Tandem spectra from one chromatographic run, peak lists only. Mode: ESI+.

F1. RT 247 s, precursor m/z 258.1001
105.032: 460 | 106.039: 227 | 117.070: 119 | 117.090: 778 | 118.094: 148 |
121.064: 148 | 123.088: 224 | 133.108: 108 | 160.988: 136 | 162.000: 136 |
163.065: 415 | 163.077: 562 | 164.030: 131 | 164.079: 1000 | 165.082: 310 |
179.000: 318 | 191.055: 105 | 192.051: 105 | 197.004: 361 | 209.065: 148 |
215.024: 415 | 216.032: 145 | 235.028: 125 | 239.126: 506 | 239.854: 165 |
240.133: 449 | 241.118: 190 | 246.070: 125

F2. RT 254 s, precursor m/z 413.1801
89.059: 109 | 93.075: 86 | 107.066: 88 | 115.038: 123 | 143.114: 121 |
149.060: 1000 | 150.040: 136 | 151.078: 86 | 173.063: 92 | 193.081: 473 |
203.092: 314 | 204.097: 116 | 207.081: 104 | 211.096: 149 | 215.026: 92 |
222.963: 124 | 235.136: 112 | 247.111: 98 | 248.091: 93 | 269.137: 121 |
275.206: 124 | 307.118: 415 | 315.082: 98 | 351.145: 209 | 355.161: 157 |
357.220: 117 | 394.201: 93 | 411.178: 136

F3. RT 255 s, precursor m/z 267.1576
135.106: 61 | 167.138: 81 | 207.128: 32 | 231.172: 101 | 247.080: 26 |
249.155: 142 | 249.187: 160 | 251.191: 109 | 267.154: 1000

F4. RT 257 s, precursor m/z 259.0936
93.060: 8 | 95.044: 10 | 103.073: 5 | 123.071: 9 | 132.030: 8 |
137.025: 6 | 164.154: 6 | 172.805: 6 | 176.105: 6 | 181.159: 9 |
208.140: 5 | 240.132: 8 | 241.141: 9 | 243.118: 9 | 249.967: 6 |
257.242: 16 | 259.091: 1000

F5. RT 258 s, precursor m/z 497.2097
127.115: 90 | 149.102: 80 | 164.080: 86 | 175.112: 133 | 235.106: 104 |
237.081: 81 | 259.095: 561 | 260.045: 85 | 260.069: 99 | 260.104: 189 |
261.111: 1000 | 262.094: 86 | 262.114: 93 | 267.068: 106 | 267.139: 113 |
273.152: 88 | 278.964: 91 | 303.160: 119 | 317.126: 106 | 335.154: 83 |
337.100: 113 | 339.119: 131 | 351.237: 81 | 377.066: 81 | 377.163: 235 |
451.195: 85 | 461.344: 129 | 495.250: 338

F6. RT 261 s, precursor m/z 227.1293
105.031: 293 | 109.089: 544 | 110.106: 340 | 119.089: 926 | 122.086: 82 |
125.051: 306 | 127.074: 259 | 127.104: 816 | 127.118: 463 | 135.078: 211 |
149.060: 830 | 153.028: 326 | 167.144: 361 | 181.130: 354 | 209.145: 1000 |
211.042: 102 | 211.095: 524 | 212.146: 218

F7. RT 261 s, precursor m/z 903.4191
93.053: 244 | 108.050: 148 | 135.079: 221 | 150.089: 214 | 175.117: 219 |
187.114: 163 | 195.106: 236 | 199.108: 214 | 220.119: 198 | 235.138: 183 |
253.147: 138 | 255.142: 133 | 261.177: 133 | 295.091: 131 | 320.219: 168 |
339.229: 161 | 359.121: 141 | 387.201: 214 | 422.955: 131 | 423.172: 133 |
471.183: 1000 | 472.196: 226 | 509.293: 186 | 511.269: 276 | 515.276: 131 |
516.266: 173 | 587.233: 171 | 903.423: 226

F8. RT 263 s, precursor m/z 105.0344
95.051: 155 | 105.034: 1000

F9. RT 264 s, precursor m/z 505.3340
149.061: 92 | 171.082: 115 | 178.998: 53 | 187.105: 80 | 205.088: 57 |
217.092: 66 | 232.108: 89 | 245.129: 53 | 245.154: 55 | 255.060: 53 |
261.112: 161 | 262.101: 58 | 265.113: 81 | 267.156: 160 | 269.148: 97 |
277.944: 78 | 281.169: 80 | 349.182: 79 | 377.230: 53 | 415.240: 69 |
452.287: 55 | 472.258: 58 | 472.312: 51 | 487.269: 72 | 488.240: 52 |
503.273: 80 | 503.307: 58 | 505.332: 1000

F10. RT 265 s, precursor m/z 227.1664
95.086: 239 | 105.031: 184 | 125.096: 235 | 127.076: 268 | 127.110: 121 |
149.018: 188 | 149.062: 1000 | 149.137: 298 | 163.153: 213 | 173.109: 188 |
181.138: 188 | 186.959: 114 | 190.959: 217 | 209.144: 327 | 211.073: 184 |
211.103: 360 | 211.126: 217 | 218.986: 184 | 227.164: 302

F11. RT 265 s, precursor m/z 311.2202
93.063: 283 | 99.088: 283 | 109.103: 274 | 111.074: 398 | 125.093: 429 |
127.104: 252 | 153.088: 292 | 155.111: 385 | 157.109: 217 | 167.138: 212 |
173.118: 274 | 177.101: 345 | 191.109: 221 | 230.205: 212 | 238.094: 252 |
257.997: 221 | 263.088: 283 | 275.206: 279 | 291.187: 456 | 292.199: 345 |
293.177: 354 | 293.217: 451 | 295.154: 248 | 295.237: 314 | 302.147: 447 |
309.134: 270 | 309.226: 288 | 311.216: 1000

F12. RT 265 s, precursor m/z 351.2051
85.064: 547 | 93.058: 500 | 93.877: 585 | 108.092: 519 | 133.052: 528 |
209.040: 651 | 209.166: 566 | 211.101: 481 | 233.088: 387 | 251.115: 396 |
251.162: 509 | 263.121: 472 | 290.169: 566 | 293.146: 443 | 293.196: 425 |
296.214: 368 | 310.165: 613 | 313.216: 472 | 314.233: 547 | 315.152: 462 |
317.202: 415 | 324.035: 396 | 332.190: 377 | 333.131: 387 | 333.178: 396 |
335.130: 472 | 349.150: 1000 | 349.190: 830

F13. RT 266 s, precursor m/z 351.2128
95.080: 60 | 151.088: 34 | 176.091: 57 | 181.111: 44 | 184.076: 63 |
196.140: 41 | 206.893: 35 | 211.139: 56 | 219.137: 52 | 223.123: 54 |
232.134: 49 | 251.062: 37 | 273.225: 38 | 277.185: 30 | 313.202: 50 |
315.165: 53 | 317.171: 49 | 331.050: 33 | 333.213: 86 | 333.272: 42 |
333.295: 44 | 334.260: 52 | 335.179: 43 | 347.668: 21 | 349.198: 36 |
349.248: 83 | 351.214: 1000

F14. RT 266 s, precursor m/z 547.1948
118.075: 51 | 149.097: 53 | 159.071: 42 | 169.051: 46 | 190.130: 45 |
197.014: 38 | 198.104: 39 | 233.076: 166 | 237.127: 40 | 244.103: 54 |
261.097: 42 | 262.116: 43 | 279.170: 38 | 290.281: 44 | 295.152: 39 |
305.163: 53 | 307.150: 67 | 329.203: 41 | 336.997: 40 | 337.103: 1000 |
338.105: 230 | 339.120: 74 | 343.205: 49 | 347.266: 44 | 389.233: 50 |
459.328: 40 | 510.297: 40 | 545.293: 59

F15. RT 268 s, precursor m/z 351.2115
119.087: 89 | 121.024: 60 | 140.111: 140 | 153.096: 89 | 157.105: 205 |
183.106: 167 | 197.113: 39 | 197.766: 71 | 205.015: 244 | 205.122: 122 |
209.130: 182 | 211.151: 190 | 249.126: 155 | 277.222: 113 | 293.210: 92 |
313.199: 128 | 314.035: 116 | 317.159: 116 | 323.143: 80 | 331.250: 318 |
333.210: 128 | 333.271: 113 | 334.236: 167 | 334.298: 80 | 349.138: 86 |
349.162: 149 | 349.198: 509 | 351.208: 1000

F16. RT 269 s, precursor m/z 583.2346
143.107: 278 | 161.101: 379 | 172.075: 334 | 179.030: 278 | 184.128: 313 |
201.128: 768 | 249.187: 278 | 267.077: 379 | 267.163: 399 | 283.139: 384 |
321.182: 318 | 323.152: 379 | 338.261: 293 | 341.036: 313 | 343.145: 288 |
365.138: 541 | 403.172: 798 | 463.196: 601 | 469.127: 298 | 482.215: 334 |
523.186: 470 | 523.221: 1000 | 524.217: 364 | 580.228: 323 | 580.379: 338 |
581.193: 338 | 581.343: 672 | 581.389: 338

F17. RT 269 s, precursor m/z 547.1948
119.041: 65 | 149.091: 42 | 155.058: 56 | 173.108: 62 | 199.146: 43 |
213.111: 65 | 214.087: 51 | 231.127: 74 | 233.073: 157 | 234.082: 73 |
261.046: 43 | 261.112: 66 | 262.114: 52 | 279.161: 53 | 292.107: 51 |
307.109: 42 | 335.225: 45 | 335.910: 41 | 337.106: 1000 | 338.103: 309 |
339.049: 67 | 339.114: 46 | 357.233: 47 | 363.162: 56 | 365.095: 41 |
375.124: 40 | 424.150: 63 | 530.292: 47

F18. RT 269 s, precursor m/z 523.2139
117.065: 105 | 155.147: 94 | 160.073: 105 | 171.082: 160 | 181.044: 100 |
223.110: 124 | 227.132: 118 | 246.030: 115 | 261.097: 126 | 273.088: 118 |
279.236: 113 | 283.128: 293 | 331.068: 96 | 331.115: 102 | 337.109: 117 |
365.147: 133 | 388.218: 111 | 403.170: 118 | 463.106: 96 | 463.192: 352 |
464.201: 132 | 486.290: 98 | 487.263: 111 | 489.327: 147 | 521.185: 148 |
521.261: 179 | 521.294: 203 | 523.212: 1000

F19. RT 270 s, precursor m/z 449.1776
143.089: 16 | 162.015: 16 | 171.103: 21 | 191.104: 16 | 203.131: 45 |
215.137: 35 | 217.125: 21 | 227.125: 27 | 229.139: 18 | 241.081: 16 |
241.122: 33 | 241.145: 51 | 245.137: 53 | 257.166: 18 | 259.154: 112 |
276.187: 16 | 280.176: 19 | 293.169: 17 | 303.191: 21 | 333.036: 16 |
333.097: 94 | 334.101: 25 | 409.093: 21 | 411.242: 56 | 429.245: 64 |
447.182: 28 | 447.240: 41 | 449.179: 1000

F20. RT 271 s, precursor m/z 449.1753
105.019: 62 | 112.111: 55 | 163.070: 77 | 176.097: 55 | 177.117: 128 |
190.117: 61 | 191.064: 59 | 203.134: 58 | 205.081: 60 | 228.133: 55 |
239.172: 65 | 241.145: 135 | 245.137: 129 | 246.153: 89 | 252.127: 55 |
257.099: 73 | 259.158: 97 | 261.175: 61 | 278.125: 54 | 292.097: 68 |
305.171: 62 | 333.090: 78 | 334.089: 86 | 367.170: 66 | 429.216: 114 |
429.260: 79 | 447.191: 68 | 449.175: 1000

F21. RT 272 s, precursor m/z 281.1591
97.095: 219 | 99.084: 208 | 107.055: 257 | 113.059: 264 | 119.077: 287 |
128.061: 241 | 133.060: 185 | 139.062: 189 | 139.113: 215 | 147.085: 283 |
155.104: 200 | 164.057: 166 | 177.171: 215 | 183.140: 177 | 187.110: 257 |
197.186: 219 | 211.029: 226 | 211.059: 226 | 211.080: 336 | 221.156: 177 |
239.060: 162 | 239.090: 291 | 251.083: 264 | 263.168: 260 | 265.146: 317 |
265.179: 215 | 279.123: 185 | 281.155: 1000

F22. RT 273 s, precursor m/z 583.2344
155.076: 65 | 167.112: 59 | 168.103: 66 | 201.133: 131 | 219.092: 68 |
246.076: 56 | 259.086: 62 | 261.104: 61 | 261.135: 67 | 266.156: 71 |
337.106: 67 | 337.138: 64 | 338.094: 57 | 343.115: 56 | 345.155: 86 |
365.155: 64 | 369.202: 80 | 371.208: 56 | 403.176: 85 | 411.229: 62 |
418.898: 61 | 463.171: 103 | 464.172: 62 | 523.221: 407 | 545.364: 67 |
548.300: 69 | 581.236: 75 | 583.230: 1000

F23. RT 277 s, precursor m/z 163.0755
105.036: 273 | 163.076: 1000

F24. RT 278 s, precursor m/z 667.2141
127.068: 184 | 147.120: 201 | 149.050: 187 | 163.068: 271 | 167.071: 231 |
175.144: 254 | 181.123: 201 | 183.109: 247 | 189.068: 197 | 191.108: 234 |
245.066: 264 | 337.104: 666 | 338.107: 274 | 349.194: 184 | 350.187: 244 |
351.156: 318 | 351.203: 552 | 353.091: 1000 | 354.101: 301 | 365.131: 318 |
365.169: 197 | 366.106: 197 | 377.209: 241 | 631.351: 184 | 632.358: 214 |
664.270: 214 | 664.392: 284 | 665.328: 217

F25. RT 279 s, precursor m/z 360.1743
105.035: 122 | 105.068: 41 | 109.102: 76 | 117.080: 69 | 150.059: 52 |
155.111: 23 | 155.144: 69 | 162.101: 28 | 163.038: 123 | 163.078: 1000 |
164.069: 86 | 189.140: 65 | 196.094: 55 | 197.120: 56 | 200.951: 44 |
249.140: 46 | 268.171: 75 | 290.123: 25 | 292.973: 49 | 307.084: 38 |
311.128: 44 | 325.243: 85 | 328.188: 49 | 343.082: 44 | 343.204: 47 |
344.163: 56 | 347.161: 33 | 358.229: 33

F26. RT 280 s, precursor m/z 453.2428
97.101: 138 | 125.100: 206 | 149.026: 153 | 183.097: 178 | 209.069: 124 |
217.120: 136 | 233.028: 121 | 233.080: 1000 | 234.079: 175 | 237.152: 161 |
245.071: 282 | 249.146: 195 | 261.110: 167 | 265.073: 133 | 280.155: 147 |
281.152: 186 | 290.154: 167 | 290.216: 181 | 305.124: 124 | 365.187: 178 |
376.218: 167 | 389.237: 127 | 413.127: 136 | 423.731: 150 | 433.310: 133 |
436.249: 212 | 451.243: 246 | 451.263: 243

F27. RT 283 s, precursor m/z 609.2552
125.098: 124 | 178.210: 169 | 184.119: 118 | 185.134: 158 | 207.078: 122 |
209.133: 140 | 231.104: 156 | 245.069: 178 | 261.109: 151 | 265.119: 124 |
265.153: 127 | 267.159: 162 | 285.140: 178 | 297.220: 120 | 309.138: 120 |
353.199: 253 | 365.136: 144 | 387.154: 173 | 399.236: 144 | 401.171: 118 |
409.105: 118 | 489.194: 120 | 540.303: 127 | 549.229: 509 | 573.319: 135 |
607.272: 142 | 607.371: 127 | 609.247: 1000

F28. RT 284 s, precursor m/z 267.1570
161.128: 380 | 189.176: 315 | 193.116: 556 | 199.117: 491 | 249.150: 1000 |
251.201: 306 | 265.250: 444

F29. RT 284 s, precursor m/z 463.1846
175.072: 384 | 177.122: 421 | 189.114: 406 | 191.066: 308 | 215.158: 316 |
219.179: 331 | 233.078: 827 | 235.104: 301 | 235.164: 323 | 245.132: 1000 |
249.123: 338 | 251.115: 301 | 255.152: 331 | 261.090: 331 | 270.921: 323 |
274.166: 361 | 288.195: 376 | 319.123: 376 | 323.092: 353 | 337.237: 414 |
347.074: 406 | 376.168: 391 | 409.171: 436 | 427.282: 353 | 443.209: 602 |
445.322: 451 | 461.201: 857 | 461.236: 572

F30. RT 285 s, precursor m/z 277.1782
109.100: 1000 | 123.119: 831 | 145.083: 631 | 163.143: 692 | 177.168: 738 |
183.098: 262 | 201.037: 369 | 217.201: 985 | 219.140: 200 | 221.139: 692 |
230.954: 785 | 235.173: 539 | 243.154: 262 | 243.173: 385 | 249.222: 354 |
259.164: 585 | 259.174: 800

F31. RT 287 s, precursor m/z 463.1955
91.050: 35 | 97.063: 43 | 155.080: 29 | 167.060: 26 | 193.085: 31 |
209.138: 36 | 232.999: 24 | 233.077: 77 | 237.157: 33 | 245.139: 33 |
262.151: 24 | 273.166: 26 | 289.150: 27 | 305.246: 25 | 308.139: 32 |
319.168: 24 | 321.192: 23 | 347.112: 139 | 355.126: 33 | 392.226: 35 |
399.223: 29 | 405.176: 26 | 407.275: 24 | 428.178: 24 | 443.250: 32 |
457.170: 26 | 461.208: 34 | 463.189: 1000

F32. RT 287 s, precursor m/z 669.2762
143.078: 71 | 157.102: 71 | 158.110: 87 | 173.092: 79 | 215.143: 104 |
227.124: 79 | 227.145: 88 | 245.167: 85 | 278.002: 88 | 337.094: 137 |
349.198: 76 | 353.093: 98 | 355.227: 132 | 369.140: 75 | 372.047: 80 |
378.203: 74 | 381.235: 85 | 429.196: 110 | 489.215: 206 | 490.209: 74 |
514.162: 76 | 549.225: 216 | 550.235: 120 | 609.199: 155 | 609.238: 255 |
610.239: 220 | 666.368: 96 | 669.274: 1000

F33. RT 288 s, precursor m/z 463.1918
153.091: 34 | 166.098: 34 | 189.107: 38 | 224.159: 32 | 227.130: 118 |
228.133: 30 | 231.051: 54 | 233.064: 32 | 245.113: 42 | 255.133: 31 |
255.165: 32 | 285.111: 34 | 303.145: 28 | 327.185: 30 | 329.197: 38 |
331.672: 34 | 337.124: 36 | 347.059: 64 | 347.116: 56 | 389.151: 32 |
400.231: 32 | 425.240: 72 | 431.292: 33 | 443.249: 68 | 447.184: 41 |
461.233: 35 | 461.290: 31 | 463.185: 1000

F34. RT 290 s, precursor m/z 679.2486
93.075: 24 | 135.079: 24 | 155.076: 32 | 157.108: 23 | 189.111: 25 |
214.123: 30 | 226.134: 27 | 243.082: 22 | 246.135: 23 | 266.130: 21 |
280.228: 33 | 335.184: 50 | 335.220: 55 | 336.082: 25 | 336.211: 23 |
337.033: 31 | 337.105: 528 | 337.992: 21 | 338.097: 104 | 339.223: 23 |
363.219: 41 | 365.136: 1000 | 366.131: 151 | 367.129: 67 | 367.160: 28 |
433.210: 38 | 444.193: 26 | 459.229: 24

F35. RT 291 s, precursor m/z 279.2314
85.091: 532 | 91.051: 724 | 95.091: 1000 | 109.105: 925 | 127.077: 479 |
149.143: 490 | 151.114: 830 | 158.085: 468 | 164.972: 468 | 165.070: 383 |
171.098: 351 | 177.160: 617 | 194.089: 415 | 207.172: 596 | 209.115: 564 |
209.137: 702 | 209.161: 713 | 210.149: 436 | 219.107: 351 | 233.126: 425 |
234.225: 755 | 237.111: 543 | 241.203: 543 | 243.172: 532 | 246.193: 447 |
251.184: 458 | 261.251: 394 | 263.130: 564

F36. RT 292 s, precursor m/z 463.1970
111.079: 79 | 161.001: 67 | 176.119: 55 | 189.110: 59 | 190.113: 61 |
207.109: 69 | 233.160: 65 | 245.080: 70 | 256.154: 63 | 261.099: 68 |
269.012: 70 | 271.200: 57 | 272.092: 58 | 315.212: 73 | 331.196: 87 |
341.163: 124 | 342.157: 91 | 342.237: 68 | 343.145: 55 | 359.229: 58 |
362.170: 61 | 427.316: 53 | 445.305: 84 | 447.195: 56 | 460.329: 78 |
461.218: 182 | 461.291: 109 | 463.191: 1000

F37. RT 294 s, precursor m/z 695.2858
133.105: 60 | 145.073: 67 | 167.077: 63 | 169.091: 118 | 170.102: 64 |
199.106: 103 | 201.123: 77 | 225.115: 84 | 227.154: 68 | 241.153: 77 |
249.143: 66 | 253.154: 132 | 337.106: 213 | 341.205: 72 | 351.218: 167 |
352.218: 105 | 353.267: 61 | 365.134: 210 | 365.224: 77 | 383.204: 102 |
395.163: 71 | 395.197: 64 | 515.231: 68 | 533.269: 60 | 575.209: 72 |
635.266: 161 | 636.253: 117 | 695.287: 1000

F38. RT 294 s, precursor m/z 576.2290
111.050: 47 | 125.095: 42 | 227.126: 65 | 233.082: 44 | 259.082: 52 |
261.107: 775 | 261.188: 48 | 262.088: 65 | 262.113: 77 | 305.172: 46 |
312.149: 46 | 335.069: 42 | 337.019: 60 | 337.100: 1000 | 338.113: 382 |
338.232: 47 | 359.190: 46 | 362.169: 45 | 365.131: 649 | 366.117: 157 |
366.146: 122 | 381.315: 42 | 388.249: 42 | 481.447: 42 | 539.301: 43 |
573.280: 62 | 573.330: 67 | 574.268: 49

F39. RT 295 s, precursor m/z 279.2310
81.069: 171 | 105.074: 157 | 121.054: 150 | 121.072: 143 | 127.077: 155 |
127.115: 307 | 131.088: 198 | 135.115: 209 | 136.130: 152 | 137.137: 148 |
139.114: 157 | 151.147: 231 | 166.123: 138 | 169.130: 145 | 175.147: 333 |
177.130: 140 | 177.156: 162 | 183.103: 281 | 195.146: 167 | 204.088: 138 |
209.117: 171 | 209.168: 195 | 215.020: 160 | 237.148: 171 | 247.956: 133 |
261.197: 179 | 261.226: 1000 | 277.169: 157

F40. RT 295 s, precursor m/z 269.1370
99.035: 135 | 123.121: 217 | 134.938: 123 | 141.100: 179 | 159.118: 91 |
164.080: 135 | 175.147: 186 | 181.027: 35 | 205.201: 164 | 213.075: 154 |
233.047: 104 | 249.785: 233 | 250.170: 120 | 251.082: 186 | 251.189: 57 |
266.325: 110 | 267.164: 123 | 267.196: 76 | 269.133: 1000

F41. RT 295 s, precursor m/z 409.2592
97.104: 164 | 99.045: 153 | 119.084: 130 | 137.084: 89 | 149.065: 139 |
167.100: 98 | 172.950: 105 | 183.127: 162 | 204.977: 130 | 205.132: 112 |
213.119: 155 | 239.162: 142 | 269.122: 196 | 285.067: 87 | 297.107: 107 |
310.071: 91 | 319.071: 98 | 319.216: 153 | 340.195: 158 | 347.180: 100 |
351.150: 176 | 367.229: 151 | 375.315: 98 | 393.212: 110 | 393.259: 103 |
407.184: 173 | 407.260: 91 | 409.260: 1000

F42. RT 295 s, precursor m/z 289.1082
111.078: 1000 | 113.100: 847 | 160.106: 933 | 167.146: 847 | 189.130: 305 |
203.137: 949 | 236.207: 916 | 253.219: 746 | 270.160: 797 | 273.181: 644

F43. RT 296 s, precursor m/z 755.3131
91.059: 161 | 95.046: 330 | 151.041: 167 | 167.081: 158 | 167.108: 190 |
169.102: 290 | 195.118: 271 | 207.144: 163 | 253.140: 527 | 253.161: 324 |
254.168: 443 | 269.142: 163 | 290.185: 181 | 313.176: 344 | 333.202: 183 |
337.118: 240 | 384.096: 167 | 395.163: 410 | 514.216: 190 | 515.244: 197 |
575.232: 421 | 576.252: 179 | 635.145: 197 | 635.272: 799 | 636.261: 324 |
695.289: 1000 | 696.295: 785 | 697.287: 278

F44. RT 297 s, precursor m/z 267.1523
93.057: 1000 | 97.016: 855 | 114.069: 710 | 149.062: 536 | 165.124: 783 |
166.063: 304 | 209.149: 928 | 232.180: 913 | 239.060: 594 | 240.140: 739 |
248.168: 725 | 249.117: 811 | 249.175: 624 | 251.162: 681 | 251.196: 870 |
265.120: 580 | 265.194: 536

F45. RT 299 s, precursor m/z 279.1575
93.062: 106 | 95.088: 254 | 109.100: 88 | 135.098: 82 | 165.175: 26 |
179.092: 118 | 187.106: 110 | 189.138: 160 | 205.102: 88 | 207.135: 102 |
234.184: 124 | 245.228: 116 | 246.037: 96 | 259.170: 78 | 261.125: 76 |
261.192: 102 | 263.172: 78 | 277.147: 110 | 277.216: 76 | 279.156: 1000

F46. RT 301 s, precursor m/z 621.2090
163.064: 33 | 199.101: 39 | 233.068: 89 | 277.095: 34 | 291.208: 45 |
307.031: 60 | 307.095: 1000 | 308.091: 212 | 309.103: 34 | 335.209: 52 |
337.073: 94 | 337.105: 180 | 337.152: 34 | 338.103: 41 | 351.030: 48 |
357.112: 33 | 365.127: 55 | 366.138: 33 | 371.171: 57 | 379.092: 41 |
410.286: 43 | 469.207: 47 | 523.220: 34 | 582.299: 46 | 607.068: 40 |
618.308: 38 | 619.360: 33 | 619.413: 53

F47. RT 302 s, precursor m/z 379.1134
121.061: 111 | 122.047: 104 | 149.086: 85 | 183.134: 87 | 187.136: 87 |
205.107: 68 | 209.154: 100 | 211.175: 112 | 215.118: 87 | 223.105: 77 |
234.066: 92 | 240.079: 107 | 246.996: 87 | 256.181: 83 | 257.052: 104 |
307.191: 54 | 315.223: 65 | 319.153: 85 | 335.201: 51 | 343.130: 65 |
343.168: 114 | 359.232: 34 | 360.178: 73 | 363.200: 83 | 377.127: 53 |
377.222: 78 | 379.109: 1000

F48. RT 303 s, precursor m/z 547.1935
121.910: 55 | 125.027: 51 | 137.102: 40 | 143.109: 57 | 165.060: 46 |
189.093: 41 | 220.094: 40 | 223.100: 46 | 223.132: 46 | 233.060: 94 |
233.088: 138 | 243.180: 52 | 251.165: 46 | 261.105: 66 | 330.209: 44 |
335.067: 49 | 337.025: 151 | 337.104: 1000 | 337.154: 41 | 338.107: 219 |
344.160: 41 | 387.237: 48 | 509.309: 56 | 511.370: 51 | 529.192: 44 |
545.217: 41 | 545.325: 53 | 545.356: 61

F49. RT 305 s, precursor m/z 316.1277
81.075: 26 | 105.034: 194 | 106.043: 20 | 110.109: 27 | 148.998: 64 |
149.059: 1000 | 150.061: 122 | 155.107: 22 | 181.129: 21 | 191.133: 24 |
196.147: 22 | 228.112: 20 | 229.032: 38 | 231.184: 28 | 245.229: 31 |
249.233: 23 | 263.224: 42 | 263.238: 52 | 264.229: 34 | 275.190: 23 |
279.227: 93 | 280.192: 28 | 280.232: 23 | 297.190: 33 | 298.159: 21

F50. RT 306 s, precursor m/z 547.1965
78.993: 50 | 123.072: 47 | 145.112: 46 | 153.073: 43 | 161.099: 42 |
184.078: 47 | 189.114: 50 | 205.106: 46 | 215.102: 36 | 233.088: 161 |
244.010: 53 | 304.175: 46 | 307.219: 63 | 309.164: 37 | 335.193: 46 |
335.222: 49 | 336.992: 42 | 337.101: 1000 | 337.230: 39 | 338.104: 129 |
339.030: 39 | 395.151: 40 | 407.061: 59 | 441.179: 39 | 486.083: 41 |
501.121: 49 | 511.350: 55 | 545.360: 59

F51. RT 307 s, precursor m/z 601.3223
123.088: 74 | 149.056: 73 | 155.098: 68 | 227.128: 195 | 241.134: 131 |
261.102: 94 | 269.149: 64 | 317.127: 78 | 327.145: 80 | 339.032: 96 |
365.089: 166 | 365.137: 1000 | 365.187: 81 | 366.142: 289 | 367.212: 67 |
379.115: 65 | 381.199: 65 | 393.274: 65 | 397.209: 154 | 398.238: 67 |
407.066: 134 | 410.226: 214 | 413.211: 127 | 426.295: 76 | 565.284: 73 |
583.300: 205 | 598.325: 163 | 599.261: 78

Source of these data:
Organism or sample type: Homo sapiens
MS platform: maXis
Study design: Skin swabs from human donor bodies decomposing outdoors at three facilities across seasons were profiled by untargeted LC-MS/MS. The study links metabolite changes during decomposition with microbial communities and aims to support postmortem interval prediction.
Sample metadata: extract: 80% methanol; material: skin swab; method: reverse phase C18, positive ESI, maXis II; clinical group: deceased; treatment: decomposition of donor body outdoors
Project: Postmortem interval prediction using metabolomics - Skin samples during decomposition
